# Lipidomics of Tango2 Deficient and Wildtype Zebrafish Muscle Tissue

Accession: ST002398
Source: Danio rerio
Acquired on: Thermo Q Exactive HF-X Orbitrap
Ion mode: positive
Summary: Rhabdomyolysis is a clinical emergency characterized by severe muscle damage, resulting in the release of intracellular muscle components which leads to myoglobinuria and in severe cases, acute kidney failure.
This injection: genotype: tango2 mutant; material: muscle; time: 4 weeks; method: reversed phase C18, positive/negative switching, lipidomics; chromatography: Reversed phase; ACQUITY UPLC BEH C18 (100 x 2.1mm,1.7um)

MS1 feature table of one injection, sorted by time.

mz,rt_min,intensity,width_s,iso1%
282.279,2.82,9.5e6,19,20
596.371,2.86,1.8e7,19,37
653.301,2.86,7.7e6,22,43
284.331,2.89,1.5e7,19,21
279.280,2.89,8.5e6,19,20
377.269,2.89,7.1e6,16,28
383.277,2.89,5.7e6,15,27
502.316,2.98,3.6e7,16,31
543.344,2.98,8.7e6,16,-
491.298,2.98,7.5e6,18,31
558.342,2.98,6.4e6,15,32
509.279,2.98,6.2e6,16,16
337.201,2.98,5.7e6,18,22
544.364,2.98,5.6e6,18,40
387.289,2.98,4.9e6,19,-
584.395,2.98,4.2e6,18,39
528.309,3.00,6.7e6,16,-
530.348,3.00,5.1e6,16,40
400.342,3.07,1.0e7,18,25
251.047,3.07,5.9e6,18,-
359.277,3.07,4.5e6,16,-
363.172,3.07,4.3e6,20,22
508.275,3.09,3.1e7,18,-
475.297,3.09,7.1e6,22,27
353.269,3.09,6.7e6,15,17
261.221,3.09,3.9e6,13,21
1017.689,3.13,8.2e7,19,59
544.338,3.13,7.2e7,19,29
991.673,3.13,3.4e7,20,63
572.372,3.13,3.2e7,17,34
534.296,3.13,1.8e7,27,25
502.348,3.13,1.5e7,31,25
426.358,3.13,1.2e7,17,-
336.326,3.13,6.8e6,23,27
1006.638,3.13,6.7e6,8,67
980.623,3.13,6.0e6,16,46
1039.670,3.13,5.6e6,9,69
786.588,3.13,3.9e6,16,-
518.322,3.16,5.3e7,29,28
480.345,3.16,2.3e7,19,-
560.311,3.16,2.3e7,17,31
528.364,3.16,2.0e7,19,27
1023.697,3.16,5.7e6,16,42
1065.686,3.16,3.8e6,17,62
1143.571,3.20,4.2e6,8,-
218.850,3.22,4.3e6,19,-
1426.392,3.22,4.1e6,156,-
459.248,3.25,1.1e7,25,-
218.858,3.25,5.1e6,15,-
427.362,3.25,3.8e6,17,-
485.264,3.27,1.1e7,17,31
505.347,3.27,4.9e6,31,-
988.620,3.27,3.7e6,16,-
1043.704,3.29,5.2e7,17,64
481.348,3.29,8.0e6,17,-
972.625,3.31,9.1e6,12,65
1180.637,3.31,8.6e6,13,69
499.348,3.31,7.0e6,32,-
1164.664,3.31,6.6e6,13,67
469.290,3.31,4.3e6,20,-
376.319,3.31,4.2e6,21,29
504.345,3.33,1.9e7,20,-
1050.750,3.33,1.4e7,9,51
576.366,3.33,1.0e7,19,39
1158.652,3.33,6.2e6,11,52
862.523,3.33,4.1e6,13,-
385.274,3.36,5.3e6,17,-
443.275,3.36,4.8e6,21,-
403.284,3.38,4.2e7,17,29
478.329,3.38,2.0e7,23,28
1024.736,3.38,1.0e7,11,50
311.237,3.38,9.8e6,16,23
329.247,3.38,5.0e6,16,-
1154.622,3.38,4.9e6,19,66
293.226,3.38,4.3e6,13,-
512.371,3.38,3.9e6,15,-
352.321,3.40,2.7e7,20,22
335.294,3.40,1.9e7,20,24
374.303,3.40,1.6e7,20,27
409.293,3.40,1.1e7,16,25
1132.641,3.40,4.3e6,9,54
313.274,3.40,4.2e6,27,-
425.266,3.42,1.3e7,20,27
1926.930,3.42,1.2e7,12,126
1045.591,3.42,1.2e7,17,63
1061.565,3.42,1.1e7,16,65
358.329,3.42,6.9e6,19,21
469.118,3.42,4.8e6,13,-
724.408,3.42,4.0e6,21,50
675.261,3.44,5.4e7,21,39
1931.886,3.44,9.8e6,11,125
1608.779,3.44,6.8e6,9,157
678.334,3.44,5.7e6,20,44
1293.111,3.44,4.6e6,8,99
681.344,3.44,4.3e6,21,-
969.450,3.44,3.9e6,7,-
697.362,3.47,5.4e7,20,41
525.180,3.47,4.2e7,20,28
1279.613,3.47,4.0e7,9,72
393.086,3.47,2.9e7,20,18
700.314,3.47,2.1e7,20,38
337.024,3.47,1.6e7,19,17
972.480,3.47,1.6e7,12,122
1291.132,3.47,1.5e7,9,46
1311.561,3.47,1.5e7,19,59
696.382,3.47,8.6e6,19,-
1915.913,3.47,7.7e6,8,112
974.956,3.47,4.7e6,9,97
977.438,3.47,4.3e6,7,140
710.358,3.49,1.3e7,20,40
682.363,3.49,9.5e6,21,43
684.339,3.49,9.4e6,21,40
695.359,3.49,8.5e6,20,-
738.425,3.49,7.6e6,21,44
218.853,3.49,6.7e6,21,-
449.149,3.49,4.5e6,19,-
736.408,3.49,4.1e6,20,47
528.393,3.51,3.0e7,16,-
339.289,3.51,1.5e7,19,21
511.389,3.51,7.1e6,17,20
1021.590,3.51,4.7e6,8,67
535.407,3.51,4.5e6,8,39
492.307,3.51,3.7e6,19,-
548.371,3.53,5.1e7,20,31
551.382,3.53,1.3e7,19,34
414.358,3.53,4.0e6,19,-
454.293,3.55,9.1e6,16,24
598.388,3.58,5.5e6,21,43
382.285,3.60,1.5e7,17,27
548.336,3.62,5.6e6,18,29
407.316,3.64,5.4e6,18,-
590.382,3.67,7.0e7,16,33
385.293,3.67,1.2e7,14,26
379.284,3.67,9.5e6,16,22
487.353,3.69,3.1e7,16,24
480.309,3.69,1.4e7,22,27
346.333,3.69,8.0e6,19,-
850.524,3.74,6.4e6,15,48
480.345,3.78,2.0e7,18,27
411.309,3.81,4.6e6,15,24
405.300,3.81,4.4e6,15,34
492.345,3.85,4.1e6,19,33
532.338,3.88,1.2e7,25,29
826.524,3.88,4.7e6,21,54
408.293,3.88,3.8e6,14,-
361.293,3.90,1.6e7,10,24
309.327,3.92,8.2e6,18,21
536.372,3.97,1.3e7,40,28
504.343,3.97,1.2e7,10,28
362.327,3.99,1.6e7,223,22
488.370,3.99,5.2e6,8,26
516.364,3.99,4.9e6,24,31
643.293,4.02,6.3e6,18,33
307.311,4.06,1.4e7,17,23
508.377,4.06,1.4e7,16,29
438.298,4.06,7.2e6,16,23
312.363,4.06,5.3e6,18,21
427.283,4.06,3.7e6,19,30
650.440,4.14,4.9e6,23,-
394.343,4.16,4.5e6,19,-
876.540,4.21,1.7e7,21,53
411.309,4.21,9.9e6,16,26
405.301,4.23,6.6e6,17,30
494.361,4.28,4.4e6,17,26
376.319,4.30,7.6e6,17,27
360.345,4.30,3.9e6,17,25
319.300,4.30,3.6e6,16,25
285.222,4.33,9.5e6,13,21
428.374,4.33,8.8e6,16,29
354.337,4.33,8.1e6,16,23
336.326,4.33,7.2e6,16,25
267.211,4.33,4.7e6,14,23
1008.433,4.33,4.1e6,10,68
533.280,4.42,7.2e6,14,36
440.410,4.44,3.7e7,11,31
738.343,4.47,7.2e6,17,52
496.376,4.49,1.8e7,25,28
701.551,4.49,5.9e6,11,53
683.540,4.49,4.0e6,11,51
430.390,4.52,4.8e6,17,29
468.254,4.56,6.0e6,11,41
324.326,4.59,4.2e6,17,16
823.323,4.59,3.7e6,16,68
706.502,4.59,3.7e6,17,44
546.353,4.61,2.0e7,14,29
530.380,4.61,6.9e6,14,33
844.549,4.61,5.8e6,21,49
487.280,4.61,5.4e6,14,28
562.327,4.61,3.7e6,14,36
821.344,4.63,9.0e6,15,72
1308.637,4.63,4.2e6,14,75
816.541,4.63,4.1e6,12,56
535.271,4.66,6.2e7,14,38
828.539,4.66,1.0e7,12,48
856.549,4.66,6.4e6,23,61
719.301,4.66,4.5e6,15,-
864.411,4.68,3.6e6,15,59
506.361,4.70,9.9e6,15,-
1286.655,4.72,8.5e7,14,83
763.290,4.72,1.6e7,15,49
1312.671,4.72,7.3e6,15,100
779.285,4.72,5.1e6,10,-
820.549,4.72,4.6e6,19,-
990.478,4.72,4.5e6,10,61
677.551,4.75,3.4e7,11,48
659.540,4.75,2.7e7,11,47
1148.611,4.75,2.0e7,8,77
810.556,4.75,1.3e7,11,50
730.599,4.75,1.2e7,12,51
637.342,4.75,1.2e7,15,35
801.247,4.75,5.8e6,15,59
785.272,4.75,5.6e6,12,53
735.553,4.75,4.2e6,16,55
695.562,4.75,4.0e6,11,41
550.387,4.77,4.9e7,18,31
771.646,4.79,9.8e6,12,46
226.180,4.79,7.1e6,15,14
209.154,4.79,5.5e6,15,13
777.655,4.79,4.8e6,12,41
228.196,4.81,3.0e7,15,15
210.185,4.81,9.1e6,14,14
408.309,4.81,8.0e6,15,27
211.169,4.81,5.1e6,15,15
459.266,4.81,3.8e6,14,33
271.227,4.81,3.7e6,15,-
234.204,4.84,2.2e7,14,15
250.199,4.84,8.7e6,14,16
250.178,4.84,8.0e6,15,14
227.212,4.84,6.4e6,15,14
266.173,4.84,5.2e6,14,15
362.304,4.84,4.8e6,16,-
406.293,4.84,4.5e6,15,25
874.559,4.86,6.1e6,21,55
637.306,4.90,7.3e7,14,36
363.308,4.90,1.6e7,11,24
431.335,4.90,1.1e7,12,29
482.325,4.93,3.6e7,14,27
870.565,4.93,1.5e7,19,60
552.403,4.93,9.0e6,14,30
447.308,4.93,6.1e6,11,30
337.293,4.93,5.3e6,10,24
504.306,4.93,4.1e6,14,22
727.566,4.95,1.2e7,10,54
341.305,4.95,1.2e7,14,22
709.556,4.95,8.3e6,10,60
858.565,4.95,7.9e6,19,55
780.614,4.95,7.2e6,10,55
370.352,4.95,6.0e6,11,23
351.290,4.95,4.2e6,12,22
425.326,4.97,5.5e7,12,27
846.565,4.97,1.6e7,19,54
333.279,4.97,4.7e6,14,28
738.343,5.00,4.5e6,14,52
653.337,5.02,7.1e6,15,43
362.304,5.04,4.7e6,15,-
266.173,5.04,4.0e6,15,16
234.204,5.09,2.0e7,14,15
250.178,5.09,6.3e6,15,-
210.186,5.09,4.0e6,15,-
876.576,5.11,5.9e6,21,55
250.199,5.11,5.7e6,15,-
777.655,5.11,4.9e6,13,47
771.647,5.14,1.3e7,11,52
211.170,5.14,4.1e6,14,17
228.196,5.16,2.4e7,14,15
244.191,5.16,8.1e6,14,14
226.180,5.16,5.9e6,14,13
209.154,5.16,4.4e6,14,15
476.365,5.18,5.1e6,17,37
568.428,5.21,2.2e7,18,45
703.567,5.25,4.2e6,21,51
834.565,5.28,4.7e6,22,52
653.551,5.30,5.6e6,13,47
852.576,5.30,5.1e6,17,52
635.541,5.30,4.2e6,11,49
334.311,5.35,4.6e6,20,24
510.393,5.39,3.5e7,13,29
872.581,5.42,6.5e7,17,56
538.387,5.42,1.5e7,14,33
804.540,5.42,5.9e6,16,46
681.651,5.42,4.7e6,65,-
340.394,5.44,1.0e7,14,25
701.620,5.44,8.0e6,65,56
665.599,5.47,9.3e6,62,48
466.330,5.51,9.8e6,13,24
679.567,5.53,2.4e7,11,51
661.556,5.53,1.9e7,10,51
830.557,5.53,9.7e6,17,51
812.574,5.53,8.8e6,11,54
732.614,5.53,8.5e6,14,59
822.565,5.53,7.8e6,20,46
737.570,5.53,4.1e6,10,45
848.581,5.56,5.0e7,18,52
884.581,5.56,1.4e7,18,56
324.207,5.58,7.7e6,8,23
902.591,5.60,1.4e7,17,55
1262.528,5.60,4.5e6,14,86
834.565,5.84,5.4e6,8,52
872.581,5.87,3.8e7,25,54
972.595,5.87,2.4e7,8,56
878.592,5.87,6.9e6,14,51
860.581,5.87,6.3e6,10,52
938.588,5.87,6.1e6,13,64
956.623,5.87,5.8e6,8,59
667.566,5.87,4.6e6,10,45
896.579,5.87,3.8e6,11,54
649.556,5.87,3.7e6,8,53
988.569,5.87,3.7e6,8,76
992.438,5.89,3.1e7,8,68
323.313,5.94,9.4e6,10,18
784.549,5.96,4.8e6,24,50
723.600,6.01,1.1e7,14,49
703.631,6.01,5.0e6,17,-
468.442,6.03,3.6e7,10,31
836.581,6.03,1.4e7,18,57
423.345,6.03,3.6e6,10,26
854.592,6.06,1.3e7,17,56
316.319,6.06,6.6e6,8,25
948.595,6.06,4.2e6,15,61
856.550,6.08,1.5e7,15,59
932.602,6.08,1.4e7,14,63
715.530,6.08,3.7e6,18,59
310.310,6.10,1.0e7,13,22
810.565,6.10,8.2e6,26,55
802.562,6.10,3.9e6,19,51
552.403,6.12,2.4e7,13,33
413.297,6.12,4.0e6,14,32
874.596,6.15,6.8e7,15,56
351.289,6.15,4.7e7,10,24
884.581,6.15,1.4e7,15,61
464.387,6.15,4.3e6,11,27
578.418,6.17,1.3e7,17,34
665.599,6.17,9.5e6,87,-
828.577,6.19,6.7e6,14,50
924.594,6.19,4.2e6,19,-
1168.852,6.19,3.6e6,11,62
904.607,6.22,7.5e6,18,56
645.630,6.22,4.2e6,95,-
384.326,6.24,3.8e6,98,36
727.303,6.26,1.2e7,12,56
329.190,6.26,1.1e7,9,23
627.274,6.26,9.0e6,9,47
743.277,6.26,7.8e6,11,53
666.602,6.26,5.6e6,87,27
1426.663,6.26,5.4e6,8,92
1124.826,6.26,4.1e6,12,53
1040.641,6.28,7.3e6,8,91
788.572,6.31,2.9e7,15,50
708.614,6.31,2.4e7,15,44
798.565,6.31,1.5e7,18,44
673.577,6.31,1.1e7,15,56
735.523,6.31,1.0e7,14,49
1559.109,6.31,9.7e6,7,101
815.509,6.31,4.1e6,16,-
619.546,6.31,3.6e6,8,47
637.556,6.33,7.3e7,15,47
336.326,6.33,2.4e7,11,24
713.569,6.33,1.5e7,15,48
319.300,6.33,1.2e7,11,22
1585.125,6.33,1.2e7,10,115
697.596,6.33,4.5e6,15,49
1080.799,6.33,4.3e6,12,71
717.512,6.33,4.3e6,9,48
814.588,6.37,3.4e7,14,53
1036.773,6.37,4.9e6,14,54
663.571,6.40,7.2e7,14,51
734.630,6.40,2.9e7,14,54
824.581,6.40,2.3e7,29,49
739.585,6.40,1.7e7,14,49
1611.141,6.40,1.2e7,7,98
699.592,6.40,1.1e7,14,50
761.539,6.40,1.0e7,14,52
365.324,6.40,5.3e6,11,26
841.524,6.40,5.0e6,14,67
743.528,6.40,4.3e6,14,53
645.561,6.40,4.1e6,14,43
723.614,6.42,4.3e6,7,51
568.428,6.44,2.0e7,10,47
992.438,6.44,1.2e7,10,66
992.744,6.44,5.6e6,12,52
551.424,6.47,1.0e7,10,39
347.237,6.51,6.6e6,11,29
281.190,6.51,5.2e6,11,-
549.410,6.53,8.4e7,11,46
209.133,6.53,7.5e6,11,21
295.206,6.53,7.4e6,9,-
457.347,6.53,5.6e6,11,37
948.720,6.53,4.3e6,12,63
202.078,6.53,4.0e6,9,-
223.148,6.53,4.0e6,11,-
419.295,6.53,3.8e6,11,34
455.331,6.53,3.7e6,12,30
547.394,6.55,6.1e7,9,45
473.342,6.55,3.8e7,9,37
587.386,6.55,2.6e7,9,46
485.342,6.55,1.7e7,9,32
459.326,6.55,1.5e7,9,41
427.300,6.55,1.3e7,11,36
283.206,6.55,1.2e7,9,24
269.190,6.55,1.2e7,9,18
